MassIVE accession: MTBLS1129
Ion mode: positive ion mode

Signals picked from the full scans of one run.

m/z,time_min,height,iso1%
798.091,4.19,2.9e4,-
678.918,4.19,2.7e4,-
585.486,4.19,2.3e4,-
583.484,4.19,2.3e4,-
679.099,4.19,2.1e4,-
680.396,4.19,1.9e4,-
681.598,4.20,6.1e4,59
682.256,4.20,5.5e4,127
586.946,4.20,5.3e4,-
586.803,4.20,4.9e4,-
588.078,4.20,4.8e4,-
587.366,4.20,4.4e4,-
576.483,4.20,4.2e4,-
587.094,4.20,4.0e4,-
580.509,4.20,3.9e4,-
589.072,4.20,3.9e4,-
689.593,4.20,3.9e4,143
806.492,4.20,3.8e4,-
690.103,4.20,3.8e4,-
590.796,4.20,3.8e4,-
587.943,4.20,3.8e4,-
675.595,4.20,3.5e4,-
683.585,4.20,3.5e4,-
584.793,4.20,3.4e4,-
584.943,4.20,3.4e4,-
678.748,4.20,3.3e4,-
580.941,4.20,3.3e4,-
815.499,4.20,3.2e4,-
591.645,4.20,3.1e4,-
590.945,4.20,3.1e4,-
590.642,4.20,3.0e4,-
814.707,4.20,2.8e4,-
686.751,4.20,2.6e4,-
686.259,4.20,2.6e4,-
684.079,4.20,2.5e4,-
593.653,4.20,5.8e4,-
683.255,4.20,5.8e4,-
594.509,4.20,5.6e4,-
594.799,4.20,5.5e4,-
597.648,4.20,5.3e4,-
690.757,4.20,5.2e4,-
697.096,4.20,5.1e4,74
689.106,4.20,5.0e4,-
594.087,4.20,5.0e4,-
588.502,4.20,4.6e4,-
593.099,4.20,4.5e4,-
600.374,4.20,4.4e4,-
601.497,4.20,4.0e4,-
697.922,4.20,3.8e4,69
599.523,4.20,3.7e4,-
696.269,4.20,3.7e4,88
593.246,4.20,3.6e4,-
824.304,4.20,3.4e4,-
688.932,4.20,3.3e4,-
824.103,4.20,3.3e4,-
585.072,4.20,3.2e4,-
599.669,4.20,3.0e4,-
595.361,4.20,3.0e4,-
595.077,4.20,2.9e4,-
592.949,4.20,2.9e4,-
824.503,4.20,2.8e4,-
815.703,4.20,2.7e4,-
596.951,4.20,2.5e4,-
688.764,4.20,2.4e4,-
598.496,4.20,2.3e4,-
604.498,4.20,2.3e4,-
687.751,4.20,2.0e4,-
831.914,4.20,2.0e4,-
823.905,4.20,1.9e4,-
592.491,4.20,1.9e4,-
600.942,4.21,5.7e4,-
689.757,4.21,5.5e4,53
606.663,4.21,5.3e4,-
599.951,4.21,4.9e4,-
600.653,4.21,4.7e4,-
601.085,4.21,4.5e4,-
606.807,4.21,4.0e4,-
704.768,4.21,4.0e4,100
605.958,4.21,3.9e4,-
605.811,4.21,3.9e4,-
607.371,4.21,3.7e4,-
703.775,4.21,3.6e4,65
696.439,4.21,3.6e4,-
604.647,4.21,3.2e4,-
600.513,4.21,3.1e4,-
696.929,4.21,2.8e4,200
606.106,4.21,2.7e4,-
601.223,4.21,2.6e4,-
841.719,4.21,2.6e4,-
832.119,4.21,2.6e4,-
841.917,4.21,2.6e4,-
609.809,4.21,2.2e4,-
842.119,4.21,1.9e4,-
609.956,4.21,1.9e4,-
697.615,4.21,1.8e4,-
612.809,4.21,6.0e4,47
612.961,4.21,5.6e4,-
606.373,4.21,5.2e4,-
612.667,4.21,5.1e4,-
607.087,4.21,4.7e4,-
